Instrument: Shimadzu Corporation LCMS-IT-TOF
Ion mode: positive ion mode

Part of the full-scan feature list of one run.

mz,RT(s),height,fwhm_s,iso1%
268.154,613,3.4e6,3,-
381.103,613,2.4e5,6,-
505.262,615,2.3e5,6,-
248.958,616,4.5e5,4,-
389.144,617,2.0e5,6,-
329.100,618,2.3e6,4,18
285.112,618,6.8e5,3,-
373.186,619,3.4e6,3,-
419.191,619,2.0e6,5,22
431.184,620,1.6e5,5,-
387.202,622,4.9e5,6,17
456.159,622,2.1e5,4,-
501.226,623,1.6e5,7,-
384.931,624,1.4e5,7,-
323.116,625,6.3e5,4,-
387.068,626,1.0e6,4,-
452.194,626,5.1e5,3,-
320.152,629,1.3e6,4,-
337.034,630,2.0e6,10,17
417.120,631,1.3e7,4,-
383.171,634,1.4e6,3,-
334.130,635,4.4e5,4,-
323.195,635,1.7e5,4,-
449.108,637,2.0e6,4,22
248.959,640,6.0e5,26,-
338.041,641,1.6e5,10,-
351.016,647,1.6e6,10,-
245.011,647,2.0e5,10,-
389.033,649,5.3e5,5,-
321.706,650,6.8e5,12,3
321.252,650,5.6e5,11,26
241.085,651,5.1e5,11,-
643.099,651,2.6e5,8,-
660.119,651,2.2e5,9,-
322.469,651,1.6e5,10,-
321.045,652,2.3e7,15,30
665.076,652,1.0e6,12,37
389.028,652,4.4e5,15,-
351.022,653,2.6e5,5,-
676.343,653,2.1e5,5,-
364.993,655,1.7e5,8,-
337.035,656,4.6e6,9,16
420.967,656,1.7e5,7,-
457.015,663,1.5e5,11,-
484.974,664,1.6e5,6,-
349.001,668,8.2e6,14,20
269.044,668,1.3e6,14,17
367.042,668,1.1e6,5,-
349.435,668,1.9e5,11,-
253.051,669,9.4e6,4,17
433.115,670,2.3e6,3,-
387.200,675,7.7e5,4,-
384.932,675,1.6e5,7,-
351.047,677,5.7e5,5,12
529.061,678,4.9e5,20,-
201.111,681,6.2e5,8,-
465.196,683,1.1e6,4,-
371.073,683,2.6e5,3,-
320.148,684,9.5e5,6,-
275.096,684,1.9e5,12,-
393.062,685,1.8e5,5,-
555.227,686,9.3e5,4,-
335.168,689,2.3e6,4,-
441.176,691,1.8e6,4,-
360.146,693,1.6e5,8,-
384.934,695,3.1e5,21,-
520.906,696,2.2e5,10,-
381.154,696,1.8e5,12,-
504.203,702,2.5e5,4,-
321.041,702,1.9e5,9,-
377.067,705,1.4e6,14,20
332.116,705,7.8e5,4,-
401.215,708,5.1e5,7,-
242.139,709,2.4e5,5,-
353.031,710,2.0e6,12,19
286.166,711,2.4e5,6,-
303.145,715,4.1e6,4,16
415.192,716,1.7e5,10,-
520.904,720,1.7e5,11,-
290.142,725,3.9e5,4,-
461.107,727,5.6e5,4,-
373.148,728,1.5e6,6,18
248.959,728,8.2e5,52,-
304.122,730,4.6e5,4,-
273.076,734,1.5e6,5,17
388.075,734,4.5e5,4,-
304.121,739,1.3e6,5,-
415.198,740,5.7e6,5,-
529.188,740,1.5e6,4,-
353.119,740,1.4e5,6,-
290.141,741,1.9e5,6,-
271.060,742,3.6e6,5,17
353.121,761,6.7e5,12,-
271.061,766,3.4e5,4,-
305.159,767,1.5e5,3,-
415.199,770,3.6e5,8,-
269.045,772,4.3e6,5,-
383.036,772,6.2e5,5,-
329.157,772,4.7e5,5,-
326.104,775,1.6e6,3,18
316.119,779,1.7e6,6,14
383.169,779,6.9e5,4,28
162.020,779,2.2e5,5,-
358.145,782,6.1e5,4,-
353.029,783,1.7e5,7,-
427.196,785,3.2e5,3,-
297.096,787,2.1e5,10,-
431.134,789,1.2e6,4,-
569.332,790,3.4e6,4,36
683.324,790,1.5e6,3,-
616.343,790,6.8e5,4,-
407.278,790,2.8e5,4,-
330.136,797,2.6e5,9,-
481.204,804,3.1e5,3,-
360.107,809,1.3e6,4,-
246.116,809,4.0e5,4,-
330.135,817,1.2e6,4,-
257.081,822,4.5e5,3,-
263.060,824,4.0e5,6,-
356.151,826,8.1e5,4,-
553.338,828,5.5e5,6,-
365.033,835,2.1e6,4,-
351.049,838,4.1e5,4,10
335.057,842,4.5e6,4,-
422.979,842,2.3e5,5,-
363.015,847,1.1e6,3,22
248.959,856,1.2e6,126,-
422.981,859,4.3e5,47,-
199.995,869,2.2e5,9,-
344.153,872,5.0e6,5,19
426.968,882,4.5e5,5,-
422.982,893,2.7e5,24,-
293.174,897,8.2e5,4,-
524.269,919,1.4e5,6,-
422.980,924,2.2e5,17,-
384.929,929,1.7e5,10,-
301.157,932,1.6e6,9,17
369.145,932,1.9e5,9,-
347.160,934,2.6e5,11,13
520.906,957,2.6e5,58,-
384.933,957,2.4e5,111,-
540.330,981,1.3e6,3,-
526.349,996,9.3e5,4,32
265.147,1002,1.8e5,10,-
462.297,1009,2.2e5,5,-
836.586,1018,1.8e5,20,-
297.153,1019,2.7e5,19,-
836.578,1026,2.3e5,8,-
297.148,1028,1.6e5,3,-
568.361,1038,1.0e6,4,-
836.577,1040,2.2e5,10,-
384.930,1040,2.1e5,10,-
520.907,1052,2.2e5,20,-
384.934,1056,2.4e5,45,-
836.576,1062,2.7e5,34,-
836.584,1066,2.6e5,17,-
746.506,1066,1.4e5,11,-
327.126,1078,4.9e5,3,-
746.510,1079,1.5e5,28,-
746.517,1085,1.7e5,6,-
353.142,1088,2.6e5,3,-
836.581,1088,2.2e5,29,-
746.510,1099,1.9e5,18,67
311.168,1104,1.6e5,43,-
491.131,1125,7.5e5,6,25
520.906,1135,1.8e5,29,-
384.932,1137,2.4e5,23,-
384.935,1142,2.1e5,9,-
280.897,1151,1.5e5,21,-
312.834,1158,3.1e5,29,16
212.912,1165,1.5e5,11,-
519.162,1170,9.9e5,4,23
383.187,1170,8.0e5,5,-
212.908,1174,1.8e5,35,-
312.831,1176,1.7e5,6,-
312.835,1184,1.9e5,6,-
384.933,1199,2.1e5,46,-
384.930,1233,1.7e5,23,-
384.934,1400,1.5e5,12,-
384.933,1417,1.5e5,44,-
836.576,1477,4.3e5,4,57
248.958,1478,1.3e6,4,-
524.276,1478,4.6e5,5,20
404.843,1493,8.1e5,12,-
258.914,1493,3.7e5,14,-
386.839,1494,1.8e5,14,-
336.857,1495,9.6e5,13,15
408.794,1495,2.5e5,13,-
326.832,1495,1.6e5,8,-
308.861,1496,5.2e5,10,-
472.832,1496,3.6e5,13,9
376.848,1497,6.4e5,13,7
554.716,1497,3.5e5,10,-
444.839,1497,3.5e5,13,-
326.900,1498,5.4e5,19,6
394.889,1505,2.6e5,13,-
248.958,1508,3.8e5,36,-
248.962,1610,1.6e5,8,-
248.961,1675,2.4e5,9,-
